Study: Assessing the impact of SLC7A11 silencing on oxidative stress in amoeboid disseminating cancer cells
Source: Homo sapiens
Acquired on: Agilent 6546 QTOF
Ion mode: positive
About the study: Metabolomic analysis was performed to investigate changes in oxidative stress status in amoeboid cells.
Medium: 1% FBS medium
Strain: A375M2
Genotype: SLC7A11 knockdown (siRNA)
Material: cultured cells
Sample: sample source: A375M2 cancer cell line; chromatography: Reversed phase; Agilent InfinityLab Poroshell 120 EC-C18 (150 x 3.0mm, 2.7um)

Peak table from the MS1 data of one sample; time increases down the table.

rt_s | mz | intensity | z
204 | 365.104 | 5.4e3 | -
205 | 184.081 | 1.4e4 | -
205 | 348.067 | 1.3e4 | -
205 | 113.029 | 1.1e4 | -
205 | 861.068 | 9.9e3 | 1
205 | 671.921 | 6.4e3 | -
205 | 883.050 | 6.2e3 | -
206 | 1036.976 | 2.4e4 | 1
206 | 129.065 | 1.4e4 | -
206 | 727.927 | 1.1e4 | 1
206 | 280.897 | 1.0e4 | -
206 | 1014.992 | 1.0e4 | 1
206 | 394.929 | 9.5e3 | -
206 | 749.909 | 9.4e3 | -
206 | 410.024 | 8.4e3 | -
206 | 376.918 | 7.0e3 | -
206 | 892.284 | 6.0e3 | 1
206 | 1037.971 | 5.9e3 | -
206 | 252.143 | 5.6e3 | -
207 | 1058.957 | 2.4e4 | 1
207 | 545.952 | 2.0e4 | -
207 | 1080.939 | 1.6e4 | 1
207 | 1102.920 | 8.5e3 | 1
207 | 416.910 | 7.1e3 | -
207 | 302.879 | 6.7e3 | -
207 | 1074.925 | 5.9e3 | -
207 | 1124.902 | 5.9e3 | -
208 | 567.935 | 2.0e4 | 1
208 | 589.918 | 1.2e4 | 1
208 | 133.073 | 1.2e4 | -
208 | 639.070 | 8.6e3 | -
209 | 136.047 | 2.8e4 | -
209 | 263.145 | 2.7e4 | -
209 | 595.928 | 2.0e4 | 1
209 | 683.033 | 1.8e4 | -
209 | 661.051 | 1.7e4 | -
209 | 115.050 | 1.6e4 | -
209 | 176.040 | 9.8e3 | -
209 | 705.014 | 9.1e3 | -
210 | 116.070 | 2.4e4 | -
210 | 170.032 | 1.1e4 | -
211 | 335.093 | 2.2e4 | 1
211 | 568.182 | 1.8e4 | 1
211 | 357.248 | 1.0e4 | -
211 | 730.234 | 8.3e3 | -
211 | 685.276 | 6.6e3 | -
212 | 471.998 | 2.1e4 | 1
212 | 200.932 | 1.3e4 | -
212 | 368.021 | 1.1e4 | -
212 | 141.065 | 9.0e3 | -
213 | 343.232 | 2.7e4 | 1
213 | 152.056 | 2.4e4 | -
213 | 523.995 | 2.0e4 | 1
213 | 524.055 | 1.7e4 | 1
213 | 313.222 | 1.6e4 | 1
213 | 324.057 | 1.5e4 | -
213 | 862.057 | 1.3e4 | 1
213 | 119.035 | 1.1e4 | -
213 | 110.070 | 1.1e4 | -
213 | 466.011 | 1.1e4 | -
213 | 444.029 | 9.5e3 | -
213 | 170.117 | 9.3e3 | -
213 | 465.983 | 9.2e3 | -
213 | 702.068 | 8.4e3 | -
213 | 102.054 | 8.2e3 | -
213 | 405.207 | 7.5e3 | -
213 | 487.992 | 6.9e3 | -
213 | 178.085 | 6.6e3 | -
213 | 130.085 | 6.5e3 | -
213 | 493.980 | 6.3e3 | -
213 | 314.963 | 6.2e3 | -
213 | 100.075 | 6.1e3 | -
213 | 744.082 | 6.0e3 | -
213 | 361.181 | 5.8e3 | -
213 | 101.059 | 5.6e3 | -
213 | 167.092 | 5.6e3 | -
213 | 565.964 | 5.5e3 | -
213 | 100.112 | 5.5e3 | -
213 | 296.952 | 5.4e3 | -
213 | 135.030 | 5.4e3 | -
214 | 589.940 | 2.0e4 | 1
214 | 281.123 | 1.7e4 | -
214 | 371.228 | 1.2e4 | 1
214 | 583.925 | 1.1e4 | 1
214 | 884.039 | 1.0e4 | -
214 | 235.118 | 9.6e3 | -
214 | 150.077 | 9.1e3 | -
214 | 110.059 | 8.9e3 | -
214 | 806.052 | 8.8e3 | -
214 | 272.226 | 8.5e3 | -
214 | 158.117 | 8.1e3 | -
214 | 828.035 | 7.8e3 | -
214 | 766.033 | 6.6e3 | -
214 | 298.096 | 5.6e3 | -
215 | 115.122 | 2.2e4 | -
215 | 252.169 | 2.1e4 | 1
215 | 150.054 | 2.1e4 | -
215 | 266.185 | 9.9e3 | -
215 | 561.943 | 9.3e3 | -
215 | 155.117 | 7.1e3 | -
215 | 141.138 | 7.0e3 | -
215 | 906.024 | 6.1e3 | -
215 | 605.910 | 5.7e3 | -
215 | 181.096 | 5.4e3 | -
216 | 202.179 | 2.3e4 | 1
216 | 314.206 | 1.9e4 | 1
216 | 294.141 | 1.2e4 | -
216 | 102.091 | 1.2e4 | -
216 | 611.922 | 7.9e3 | -
216 | 316.123 | 7.0e3 | -
216 | 226.154 | 6.6e3 | -
216 | 255.133 | 5.7e3 | -
217 | 229.153 | 1.9e4 | 1
217 | 330.201 | 1.0e4 | -
217 | 355.232 | 9.2e3 | -
217 | 122.060 | 7.3e3 | -
218 | 248.148 | 9.4e3 | -
218 | 178.992 | 6.8e3 | -
219 | 164.929 | 1.9e4 | -
219 | 123.067 | 1.4e4 | -
219 | 200.974 | 1.4e4 | -
219 | 107.072 | 7.3e3 | -
219 | 105.044 | 6.9e3 | -
219 | 268.103 | 5.4e3 | -
220 | 446.082 | 9.2e3 | 1
220 | 424.100 | 8.7e3 | 1
220 | 137.046 | 8.7e3 | -
220 | 362.874 | 7.9e3 | -
220 | 334.875 | 6.1e3 | -
221 | 138.065 | 1.1e4 | -
221 | 212.974 | 8.6e3 | -
221 | 156.076 | 6.7e3 | -
221 | 142.947 | 6.4e3 | -
221 | 263.060 | 6.2e3 | -
222 | 130.097 | 8.8e3 | -
222 | 462.842 | 8.4e3 | -
222 | 184.059 | 6.8e3 | -
222 | 158.153 | 6.5e3 | -
223 | 241.117 | 1.7e4 | 1
223 | 241.078 | 1.4e4 | -
223 | 264.898 | 1.1e4 | -
223 | 219.096 | 8.0e3 | -
223 | 283.138 | 5.6e3 | -
224 | 136.930 | 1.7e4 | -
224 | 166.062 | 6.9e3 | -
224 | 652.049 | 6.1e3 | -
225 | 385.073 | 2.2e4 | 1
225 | 922.005 | 1.3e4 | 1
225 | 120.953 | 5.6e3 | -
227 | 203.052 | 8.2e3 | -
227 | 312.893 | 7.2e3 | -
227 | 341.109 | 5.6e3 | -
228 | 440.860 | 1.2e4 | -
228 | 224.905 | 9.2e3 | -
229 | 418.878 | 1.0e4 | -
229 | 331.995 | 7.3e3 | -
230 | 134.044 | 7.6e3 | -
231 | 220.018 | 1.8e4 | -
231 | 242.000 | 1.4e4 | -
231 | 206.054 | 9.6e3 | -
231 | 382.920 | 5.6e3 | -
234 | 221.017 | 9.2e3 | -
235 | 280.091 | 1.4e4 | 1
235 | 411.946 | 1.2e4 | -
235 | 433.928 | 6.8e3 | -
236 | 439.945 | 5.9e3 | -
237 | 258.881 | 9.2e3 | -
237 | 203.222 | 8.3e3 | -
238 | 218.889 | 1.0e4 | -
239 | 456.826 | 9.7e3 | -
239 | 246.933 | 8.4e3 | -
240 | 434.844 | 1.3e4 | -
240 | 102.925 | 1.3e4 | -
241 | 109.991 | 6.8e3 | -
241 | 236.908 | 6.1e3 | -
242 | 116.941 | 1.1e4 | -
242 | 121.050 | 7.3e3 | -
242 | 398.873 | 6.3e3 | -
242 | 632.788 | 5.4e3 | -
243 | 298.869 | 5.8e3 | -
245 | 428.828 | 1.2e4 | -
246 | 202.924 | 2.0e4 | -
249 | 273.038 | 8.5e3 | -
249 | 138.973 | 6.0e3 | -
250 | 368.874 | 1.5e4 | -
252 | 610.810 | 7.7e3 | -
252 | 182.963 | 7.3e3 | -
253 | 352.909 | 2.5e4 | -
253 | 218.939 | 1.9e4 | -
253 | 314.950 | 1.1e4 | -
253 | 292.957 | 7.4e3 | -
253 | 176.946 | 6.6e3 | -
253 | 244.996 | 5.6e3 | -
254 | 389.964 | 2.0e4 | -
254 | 330.012 | 1.9e4 | -
254 | 192.997 | 1.5e4 | 1
254 | 405.025 | 1.2e4 | -
254 | 167.018 | 9.2e3 | -
254 | 170.012 | 8.9e3 | -
254 | 396.895 | 8.8e3 | -
